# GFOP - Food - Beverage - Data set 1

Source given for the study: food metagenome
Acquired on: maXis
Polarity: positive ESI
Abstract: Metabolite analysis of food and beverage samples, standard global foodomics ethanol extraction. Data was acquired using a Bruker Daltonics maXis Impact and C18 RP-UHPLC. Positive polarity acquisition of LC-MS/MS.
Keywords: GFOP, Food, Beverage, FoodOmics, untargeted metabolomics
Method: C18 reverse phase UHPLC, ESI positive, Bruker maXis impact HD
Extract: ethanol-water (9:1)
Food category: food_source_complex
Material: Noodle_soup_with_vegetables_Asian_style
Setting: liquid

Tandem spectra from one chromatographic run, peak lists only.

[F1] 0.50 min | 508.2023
| MZ | Rel. Int. |
| ----- | ----- |
| 166.084 | 100 |
| 120.079 | 89 |
| 121.083 | 10 |
| 167.088 | 9 |
| 149.058 | 7 |

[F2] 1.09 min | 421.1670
| MZ | Rel. Int. |
| ----- | ----- |
| 421.167 | 100 |
| 198.110 | 19 |
| 244.116 | 13 |
| 387.173 | 13 |
| 97.028 | 8 |
| 208.060 | 8 |
| 339.154 | 7 |
| 86.095 | 6 |
| 194.081 | 6 |
| 154.121 | 5 |

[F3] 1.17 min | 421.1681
| MZ | Rel. Int. |
| ----- | ----- |
| 421.167 | 100 |
| 244.117 | 10 |
| 208.058 | 8 |
| 198.113 | 5 |
| 238.069 | 5 |

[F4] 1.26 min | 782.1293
| MZ | Rel. Int. |
| ----- | ----- |
| 144.079 | 100 |
| 161.106 | 24 |
| 622.029 | 21 |
| 145.082 | 10 |
| 623.029 | 4 |
| 162.109 | 3 |

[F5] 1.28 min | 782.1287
| MZ | Rel. Int. |
| ----- | ----- |
| 144.079 | 100 |
| 161.106 | 25 |
| 622.028 | 24 |
| 145.082 | 12 |

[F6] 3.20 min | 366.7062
| MZ | Rel. Int. |
| ----- | ----- |
| 136.060 | 100 |
| 148.060 | 71 |
| 204.123 | 44 |
| 129.102 | 7 |
| 205.128 | 7 |
| 150.062 | 5 |
| 141.101 | 4 |
| 137.065 | 4 |

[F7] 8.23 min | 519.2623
| MZ | Rel. Int. |
| ----- | ----- |
| 519.260 | 100 |
| 307.107 | 17 |
| 363.170 | 9 |
| 364.175 | 9 |
| 419.229 | 6 |

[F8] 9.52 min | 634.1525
| MZ | Rel. Int. |
| ----- | ----- |
| 634.150 | 100 |
| 357.065 | 16 |
| 358.067 | 13 |
| 225.061 | 9 |
| 301.057 | 7 |
| 374.099 | 6 |
| 493.424 | 6 |
| 356.072 | 5 |
| 285.011 | 5 |
| 223.062 | 5 |

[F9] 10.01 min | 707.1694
| MZ | Rel. Int. |
| ----- | ----- |
| 707.171 | 100 |
| 357.069 | 16 |
| 361.030 | 9 |
| 299.060 | 6 |
| 355.072 | 6 |
| 223.063 | 5 |
| 360.033 | 5 |
| 300.061 | 5 |
| 431.083 | 5 |
| 356.075 | 5 |
| 286.010 | 4 |
| 359.029 | 4 |
| 359.060 | 4 |
| 301.062 | 3 |
| 284.818 | 3 |
| 281.050 | 3 |

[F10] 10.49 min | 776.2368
| MZ | Rel. Int. |
| ----- | ----- |
| 355.070 | 100 |
| 184.072 | 61 |
| 299.061 | 44 |
| 359.026 | 43 |
| 356.071 | 34 |
| 223.063 | 31 |
| 371.100 | 24 |
| 285.009 | 22 |
| 429.085 | 19 |
| 357.065 | 17 |
| 297.081 | 14 |
| 281.051 | 14 |
| 372.101 | 12 |
| 360.028 | 12 |
| 300.058 | 11 |
| 167.054 | 11 |
| 445.123 | 11 |
| 225.040 | 11 |
| 772.655 | 9 |
| 430.089 | 9 |
| 373.099 | 9 |
| 286.005 | 9 |
| 224.064 | 8 |
| 773.661 | 8 |
| 266.996 | 7 |
| 301.059 | 6 |
| 415.036 | 6 |
| 361.029 | 6 |

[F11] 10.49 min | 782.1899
| MZ | Rel. Int. |
| ----- | ----- |
| 782.190 | 100 |
| 355.066 | 11 |
| 357.068 | 11 |
| 356.066 | 10 |
| 184.070 | 10 |
| 358.069 | 8 |
| 285.009 | 7 |
| 223.058 | 7 |
| 361.025 | 7 |
| 431.086 | 6 |
| 301.057 | 5 |
| 360.029 | 5 |
| 302.059 | 5 |
| 286.011 | 5 |
| 299.062 | 4 |

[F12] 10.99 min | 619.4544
| MZ | Rel. Int. |
| ----- | ----- |
| 540.007 | 100 |
| 619.457 | 47 |
| 477.991 | 39 |
| 558.016 | 26 |
| 475.994 | 21 |
| 393.970 | 18 |
| 413.975 | 16 |
| 415.971 | 14 |
| 455.989 | 13 |
| 541.010 | 10 |
| 331.951 | 9 |
| 351.960 | 9 |
| 457.981 | 6 |
| 265.177 | 5 |
| 419.276 | 5 |
| 333.946 | 5 |
| 478.975 | 4 |
| 309.954 | 4 |
| 289.946 | 4 |
| 373.962 | 4 |
| 352.945 | 4 |
| 476.994 | 4 |
| 353.943 | 4 |
| 269.938 | 3 |
| 395.965 | 3 |
| 287.944 | 3 |
| 371.969 | 3 |

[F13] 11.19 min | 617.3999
| MZ | Rel. Int. |
| ----- | ----- |
| 549.413 | 100 |
| 540.008 | 38 |
| 550.416 | 30 |
| 477.983 | 16 |
| 558.014 | 15 |
| 455.987 | 13 |
| 383.315 | 12 |
| 475.998 | 12 |
| 393.968 | 10 |
| 327.249 | 9 |
| 551.420 | 8 |
| 405.297 | 8 |
| 355.286 | 7 |
| 351.965 | 6 |
| 384.319 | 6 |
| 373.962 | 6 |
| 415.971 | 6 |
| 331.950 | 5 |

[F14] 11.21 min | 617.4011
| MZ | Rel. Int. |
| ----- | ----- |
| 549.415 | 100 |
| 540.004 | 64 |
| 550.417 | 41 |
| 477.989 | 24 |
| 558.014 | 19 |
| 475.992 | 16 |
| 455.987 | 14 |
| 415.971 | 13 |
| 393.968 | 10 |
| 413.973 | 9 |
| 327.252 | 9 |
| 383.312 | 7 |
| 331.952 | 6 |
| 395.967 | 6 |
| 405.295 | 6 |
| 351.951 | 6 |
| 352.942 | 6 |

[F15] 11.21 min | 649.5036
| MZ | Rel. Int. |
| ----- | ----- |
| 649.502 | 100 |
| 647.487 | 14 |
| 449.323 | 13 |
| 439.378 | 7 |
| 427.343 | 6 |
| 461.360 | 5 |
| 211.127 | 4 |
| 450.323 | 4 |
| 608.432 | 3 |
| 609.419 | 3 |
| 95.085 | 2 |
| 447.308 | 2 |
| 647.422 | 2 |
| 135.116 | 2 |
| 428.348 | 1 |
| 440.370 | 1 |

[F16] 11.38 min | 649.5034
| MZ | Rel. Int. |
| ----- | ----- |
| 649.501 | 100 |
| 647.485 | 20 |
| 421.295 | 9 |
| 467.408 | 9 |
| 449.325 | 6 |
| 427.338 | 4 |
| 489.390 | 4 |
| 422.296 | 4 |
| 399.309 | 4 |
| 183.097 | 4 |
| 468.415 | 3 |
| 447.308 | 3 |
| 450.324 | 2 |
| 257.209 | 2 |
| 209.116 | 2 |
| 647.761 | 2 |
| 183.174 | 2 |
| 125.094 | 2 |
| 400.313 | 2 |
| 439.378 | 2 |
| 258.216 | 1 |
| 448.311 | 1 |
| 97.100 | 1 |
| 490.388 | 1 |
| 237.141 | 1 |
| 184.175 | 1 |
| 647.375 | 1 |
| 468.379 | 1 |

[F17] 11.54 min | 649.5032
| MZ | Rel. Int. |
| ----- | ----- |
| 649.503 | 100 |
| 647.485 | 99 |
| 447.309 | 16 |
| 421.295 | 12 |
| 285.242 | 12 |
| 257.210 | 11 |
| 467.411 | 10 |
| 450.326 | 9 |
| 209.116 | 8 |
| 183.171 | 7 |
| 183.102 | 7 |
| 489.393 | 7 |
| 503.369 | 6 |
| 422.297 | 6 |
| 449.319 | 5 |

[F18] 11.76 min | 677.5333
| MZ | Rel. Int. |
| ----- | ----- |
| 677.535 | 100 |
| 675.517 | 21 |
| 477.357 | 10 |
| 449.329 | 7 |
| 551.330 | 6 |
| 495.266 | 6 |
| 607.394 | 4 |
| 211.131 | 4 |
| 467.410 | 4 |
| 478.353 | 4 |
| 237.145 | 3 |
| 439.376 | 3 |
| 608.389 | 3 |
| 455.373 | 2 |
| 239.162 | 2 |
| 211.207 | 2 |
| 427.342 | 2 |
| 663.452 | 2 |
| 257.208 | 2 |
| 183.173 | 2 |

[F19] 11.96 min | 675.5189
| MZ | Rel. Int. |
| ----- | ----- |
| 675.520 | 100 |
| 293.207 | 11 |
| 265.181 | 10 |
| 421.293 | 9 |
| 475.342 | 6 |
| 399.311 | 5 |
| 495.442 | 5 |
| 503.373 | 5 |
| 531.406 | 4 |
| 237.148 | 4 |
| 183.103 | 4 |
| 422.296 | 3 |
| 467.414 | 3 |
| 449.323 | 3 |
| 517.419 | 3 |
| 476.350 | 3 |
| 427.344 | 3 |
| 127.110 | 3 |
| 411.347 | 3 |
| 455.369 | 2 |
| 383.317 | 2 |
| 412.358 | 2 |
| 183.172 | 2 |
| 433.323 | 2 |

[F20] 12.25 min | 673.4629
| MZ | Rel. Int. |
| ----- | ----- |
| 605.475 | 100 |
| 606.479 | 51 |
| 607.483 | 14 |
| 383.315 | 14 |
| 405.300 | 11 |
| 439.374 | 9 |
| 384.317 | 5 |
| 440.384 | 4 |
| 461.364 | 3 |

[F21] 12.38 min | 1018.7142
| MZ | Rel. Int. |
| ----- | ----- |
| 1018.715 | 100 |
| 311.297 | 5 |

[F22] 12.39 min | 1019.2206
| MZ | Rel. Int. |
| ----- | ----- |
| 1019.222 | 100 |
| 311.292 | 4 |

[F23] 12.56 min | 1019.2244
| MZ | Rel. Int. |
| ----- | ----- |
| 1019.220 | 100 |
| 1018.710 | 87 |
| 1019.721 | 64 |

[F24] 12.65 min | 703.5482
| MZ | Rel. Int. |
| ----- | ----- |
| 703.552 | 100 |
| 265.175 | 10 |
| 503.369 | 9 |
| 293.207 | 5 |
| 439.381 | 5 |
| 504.368 | 4 |
| 183.174 | 3 |
| 197.186 | 3 |
| 321.239 | 2 |
| 294.217 | 2 |
| 559.443 | 2 |
| 461.362 | 2 |
| 266.175 | 2 |
| 440.382 | 2 |
| 225.186 | 2 |
| 312.227 | 2 |

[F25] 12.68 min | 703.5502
| MZ | Rel. Int. |
| ----- | ----- |
| 703.551 | 100 |
| 265.178 | 17 |
| 503.375 | 13 |
| 439.385 | 5 |
| 321.238 | 5 |
| 504.375 | 5 |
| 183.175 | 4 |
| 293.215 | 3 |
| 266.183 | 3 |

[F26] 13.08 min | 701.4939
| MZ | Rel. Int. |
| ----- | ----- |
| 633.507 | 100 |
| 634.513 | 36 |
| 411.346 | 14 |
| 433.329 | 9 |
| 635.512 | 8 |
| 439.382 | 4 |
| 405.294 | 4 |
| 434.331 | 3 |
| 383.319 | 3 |

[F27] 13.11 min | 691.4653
| MZ | Rel. Int. |
| ----- | ----- |
| 633.506 | 100 |
| 634.511 | 40 |
| 80.947 | 27 |
| 439.380 | 6 |
| 433.329 | 6 |
| 411.347 | 5 |
| 635.521 | 5 |
| 183.173 | 5 |
| 405.307 | 5 |
| 412.354 | 4 |

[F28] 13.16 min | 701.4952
| MZ | Rel. Int. |
| ----- | ----- |
| 633.507 | 100 |
| 226.950 | 49 |
| 634.511 | 47 |
| 158.963 | 12 |
| 635.514 | 10 |
| 411.349 | 8 |
| 433.330 | 8 |
| 362.926 | 6 |
| 439.379 | 4 |
| 90.976 | 4 |
| 383.313 | 4 |
| 405.290 | 3 |
| 412.351 | 3 |
| 434.332 | 3 |
